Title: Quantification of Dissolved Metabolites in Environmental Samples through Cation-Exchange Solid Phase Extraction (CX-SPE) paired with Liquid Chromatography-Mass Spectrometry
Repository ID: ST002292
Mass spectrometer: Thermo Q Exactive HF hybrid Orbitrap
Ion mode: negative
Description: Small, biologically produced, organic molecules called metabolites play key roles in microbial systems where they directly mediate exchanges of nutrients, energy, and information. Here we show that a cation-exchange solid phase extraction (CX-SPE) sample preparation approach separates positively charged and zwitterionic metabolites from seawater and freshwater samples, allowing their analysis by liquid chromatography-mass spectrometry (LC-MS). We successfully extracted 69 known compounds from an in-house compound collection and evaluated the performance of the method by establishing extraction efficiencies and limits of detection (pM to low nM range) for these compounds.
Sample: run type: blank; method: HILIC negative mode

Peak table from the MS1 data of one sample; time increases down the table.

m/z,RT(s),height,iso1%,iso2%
94.997,296,3.5e4,-,-
212.017,297,7.3e4,-,-
390.176,297,6.6e4,-,-
269.104,297,3.6e4,-,-
139.937,297,3.5e4,-,-
172.121,298,9.9e4,-,-
227.067,298,5.7e4,-,-
199.098,298,4.7e4,-,-
91.039,298,4.2e4,-,-
170.082,298,3.7e4,-,-
89.023,299,1.4e5,-,-
61.017,300,1.8e5,-,-
61.027,300,7.6e4,-,-
227.105,300,5.9e4,-,-
125.071,300,4.0e4,-,-
144.975,300,3.6e4,-,-
90.009,300,2.7e5,-,-
146.072,300,2.6e5,-,-
138.066,300,2.4e5,-,-
93.008,300,2.4e5,-,-
162.067,300,2.3e5,-,-
177.078,300,2.3e5,-,-
189.078,300,2.1e5,-,-
172.062,300,2.1e5,-,-
144.056,300,2.0e5,-,-
116.024,300,2.0e5,-,-
123.067,300,1.9e5,-,-
89.013,300,1.7e5,-,-
67.029,300,1.7e5,-,-
134.071,300,1.6e5,-,-
183.067,300,1.3e5,-,-
107.037,300,1.2e5,-,-
69.008,300,1.2e5,-,-
160.062,300,1.1e5,-,-
156.056,300,1.1e5,-,-
210.078,300,1.1e5,-,-
94.029,300,1.1e5,-,-
79.029,300,1.0e5,-,-
148.062,300,9.9e4,-,-
158.046,300,9.7e4,-,-
188.057,300,9.0e4,-,-
94.040,300,8.9e4,-,-
164.082,300,8.6e4,-,-
174.067,300,8.4e4,-,-
151.062,300,7.9e4,-,-
179.057,300,7.8e4,-,-
178.062,300,7.8e4,-,-
117.019,300,6.6e4,-,-
109.051,300,6.5e4,-,-
205.073,300,5.8e4,-,-
123.019,300,5.4e4,-,-
165.041,300,4.9e4,-,-
255.100,300,4.8e4,-,-
158.035,300,4.8e4,-,-
94.962,300,4.7e4,-,-
146.054,300,4.3e4,-,-
135.019,300,3.8e4,-,-
251.105,300,3.8e4,-,-
213.186,302,3.4e4,-,-
94.004,303,4.5e4,-,-
113.060,303,3.7e4,-,-
76.987,304,8.2e4,-,-
134.046,304,5.5e4,-,-
139.050,305,5.8e4,-,-
241.085,305,4.1e4,-,-
176.046,305,3.8e4,-,-
176.094,305,3.5e4,-,-
157.011,306,5.9e4,-,-
228.205,306,3.8e4,-,-
348.870,306,3.5e4,-,-
212.236,307,6.0e4,-,-
265.157,307,4.8e4,-,-
285.271,307,4.6e4,-,-
167.053,308,9.9e4,-,-
300.980,308,5.9e4,-,-
94.997,308,4.6e4,-,-
560.876,308,4.5e4,-,-
95.028,308,4.3e4,-,-
137.940,309,1.8e5,-,-
61.003,309,8.3e4,-,-
95.984,309,4.7e4,-,-
149.076,309,3.9e4,-,-
61.007,309,3.7e4,-,-
108.995,310,3.7e4,-,-
93.000,310,3.5e4,-,-
193.073,311,4.7e4,-,-
84.019,313,9.4e4,-,-
84.027,313,6.5e4,-,-
233.924,313,3.5e4,-,-
139.937,314,3.8e4,-,-
421.169,314,3.5e4,-,-
99.044,314,3.4e4,-,-
76.987,315,3.9e4,-,-
169.833,317,2.3e5,-,-
239.093,317,3.7e4,-,-
61.002,318,1.9e5,-,-
328.156,318,4.2e4,-,-
212.878,320,7.0e4,-,-
228.070,320,5.4e4,-,-
127.075,320,3.9e4,-,-
